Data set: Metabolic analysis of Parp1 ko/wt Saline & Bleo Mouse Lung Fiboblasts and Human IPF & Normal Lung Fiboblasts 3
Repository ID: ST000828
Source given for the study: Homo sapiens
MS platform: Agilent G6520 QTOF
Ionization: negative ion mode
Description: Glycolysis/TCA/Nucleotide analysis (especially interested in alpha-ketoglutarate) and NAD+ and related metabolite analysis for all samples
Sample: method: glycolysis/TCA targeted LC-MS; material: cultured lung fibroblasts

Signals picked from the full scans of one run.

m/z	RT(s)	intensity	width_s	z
504.853	765	5.7e2	15	-
193.053	766	9.3e2	41	-
444.980	767	1.4e3	45	-
338.935	767	1.2e3	51	-
187.096	767	5.7e2	22	-
1005.971	768	8.5e2	18	-
340.986	768	8.0e2	16	-
298.926	768	7.8e2	15	-
198.972	769	1.2e3	38	-
261.059	769	1.0e3	8	-
286.910	769	9.4e2	26	-
282.973	769	9.3e2	15	-
420.942	769	7.9e2	8	-
446.977	769	7.0e2	10	-
347.013	769	5.6e2	14	-
1176.233	770	8.5e2	55	1
174.990	770	7.1e2	37	-
785.975	770	6.8e2	6	-
280.135	770	6.1e2	18	-
978.967	770	6.0e2	10	-
882.025	770	6.0e2	15	-
253.217	771	7.3e2	77	-
444.977	772	1.5e3	8	-
208.933	772	1.1e3	54	-
285.097	772	1.1e3	12	-
256.930	772	9.1e2	19	-
337.233	773	6.6e2	50	-
154.946	774	1.3e3	7	-
364.976	774	9.2e2	45	-
388.937	774	6.8e2	15	-
509.012	774	6.0e2	9	-
338.853	774	5.9e2	25	-
306.023	775	1.0e3	17	-
378.928	775	6.8e2	11	-
171.138	776	8.9e2	12	-
402.977	776	8.1e2	12	-
984.006	777	1.3e3	34	-
129.090	777	6.7e2	80	-
340.989	779	8.1e2	21	-
316.806	779	6.8e2	12	-
856.984	779	6.1e2	11	-
261.057	780	8.3e2	8	-
238.966	780	5.7e2	21	-
469.026	781	1.1e3	13	-
581.956	781	8.0e2	60	-
693.971	781	7.0e2	63	-
1007.990	781	6.7e2	7	-
224.934	782	7.0e2	17	-
402.894	782	6.1e2	26	-
116.072	783	9.2e2	59	-
314.891	783	5.8e2	12	-
247.036	784	1.6e3	14	-
121.030	784	8.4e2	18	-
262.931	784	6.5e2	23	-
426.934	784	5.6e2	23	-
258.983	785	9.2e2	18	-
231.061	785	6.1e2	8	-
296.924	786	8.2e2	33	-
344.933	786	7.2e2	30	-
60.018	787	9.4e2	21	-
282.892	787	8.4e2	20	-
254.960	787	7.4e2	19	-
338.934	787	6.1e2	8	-
204.969	788	1.1e3	7	-
298.922	788	6.2e2	32	-
262.933	790	6.1e2	13	-
909.048	790	5.8e2	9	-
143.107	791	1.2e3	32	-
188.936	791	7.6e2	13	-
308.098	792	1.1e3	29	-
238.886	792	6.6e2	16	-
337.237	792	6.5e2	11	-
755.989	793	1.1e3	8	-
306.937	793	9.9e2	24	-
939.999	795	6.5e2	52	-
364.894	795	6.2e2	8	-
224.931	795	5.9e2	8	-
256.925	796	7.0e2	8	-
978.975	796	6.1e2	77	-
198.892	797	1.2e3	36	-
94.980	797	8.4e2	10	-
200.889	797	8.0e2	62	-
198.968	798	1.1e3	43	-
235.178	798	7.7e2	41	-
296.842	798	6.6e2	14	-
227.200	799	1.0e3	32	-
304.855	799	8.7e2	21	-
362.894	799	7.0e2	11	-
222.936	800	1.5e3	37	-
1008.003	800	6.0e2	13	-
316.803	800	5.9e2	26	-
250.836	800	5.7e2	11	-
909.057	801	6.1e2	44	-
198.891	802	1.6e3	42	-
274.125	802	1.2e3	16	-
857.968	802	9.3e2	12	-
984.005	803	1.1e3	10	-
238.884	803	1.0e3	22	-
200.887	803	9.1e2	23	-
299.003	803	7.9e2	45	-
258.987	803	7.2e2	10	-
150.887	803	6.9e2	26	-
176.044	804	1.1e3	41	-
171.137	804	1.0e3	33	-
188.939	805	1.0e3	27	-
246.896	805	8.3e2	49	-
386.937	806	8.6e2	14	-
171.100	806	7.8e2	20	-
785.979	807	1.1e3	7	-
262.928	807	8.7e2	16	-
274.130	807	8.3e2	23	-
362.812	807	5.7e2	24	-
939.998	807	5.6e2	36	-
224.934	807	5.6e2	22	-
208.070	808	5.8e2	24	-
728.989	808	5.7e2	30	-
260.845	809	6.0e2	32	-
99.006	810	9.2e2	31	-
1063.020	810	6.3e2	121	-
174.991	810	5.8e2	7	-
204.971	811	7.9e2	8	-
314.810	811	6.4e2	29	-
269.246	811	6.1e2	5	-
150.885	811	5.8e2	24	-
1008.002	811	5.8e2	34	-
131.082	812	1.4e3	45	-
286.903	812	8.0e2	19	-
238.887	812	7.3e2	6	-
177.985	812	6.0e2	36	-
261.060	813	1.1e3	33	-
285.100	814	1.3e3	69	-
121.031	814	7.8e2	10	-
240.881	814	7.1e2	11	-
152.882	815	7.9e2	13	-
258.846	816	1.2e3	62	-
240.884	816	7.4e2	34	-
258.984	816	7.2e2	13	-
134.895	817	1.1e3	33	-
200.889	817	8.4e2	58	-
253.214	817	6.1e2	13	-
180.927	818	7.5e2	26	-
193.049	820	1.1e3	25	-
176.046	820	9.1e2	21	-
292.890	820	5.7e2	10	-
422.769	821	5.8e2	20	-
193.052	822	1.1e3	47	-
959.983	828	1.5e3	32	-
205.051	828	6.8e2	28	-
693.972	828	5.7e2	76	-
143.019	829	7.7e2	7	-
263.011	829	6.7e2	28	-
227.200	830	1.0e3	59	-
208.073	831	6.6e2	6	-
188.936	831	6.2e2	21	-
285.100	832	1.1e3	15	-
283.066	832	9.4e2	15	-
269.243	832	6.6e2	11	-
174.992	832	5.9e2	13	-
254.960	834	7.0e2	22	-
286.907	836	1.2e3	22	-
176.045	837	8.9e2	26	-
230.918	837	6.0e2	8	-
146.099	838	8.6e2	37	-
131.083	838	7.5e2	23	-
268.800	838	6.4e2	35	-
121.030	839	9.5e2	31	-
136.934	839	6.9e2	27	-
982.310	840	1.1e3	11	-
134.899	840	9.4e2	9	-
174.989	841	7.0e2	26	-
1007.999	841	6.1e2	19	-
285.096	842	1.1e3	13	-
171.101	843	7.8e2	31	-
345.007	843	5.7e2	8	-
333.058	844	1.2e3	20	-
180.924	844	5.8e2	14	-
249.033	845	1.2e3	12	-
208.933	845	1.0e3	30	-
145.059	845	8.0e2	18	-
171.140	846	6.4e2	9	-
305.019	847	1.3e3	8	-
281.247	848	1.2e3	171	-
299.004	848	8.7e2	40	-
287.050	848	6.9e2	14	-
152.885	851	7.7e2	7	-
150.886	851	7.4e2	46	-
254.962	851	6.1e2	17	-
129.091	851	5.9e2	26	-
173.103	852	1.2e3	22	-
984.004	852	1.2e3	43	-
198.967	852	6.7e2	22	-
909.053	852	6.6e2	67	-
305.023	855	1.5e3	19	-
210.932	855	7.2e2	8	-
381.001	855	5.8e2	5	-
581.957	857	9.7e2	21	-
785.981	857	7.9e2	9	-
709.938	857	5.8e2	29	-
989.016	857	5.8e2	19	-
285.098	858	7.6e2	9	-
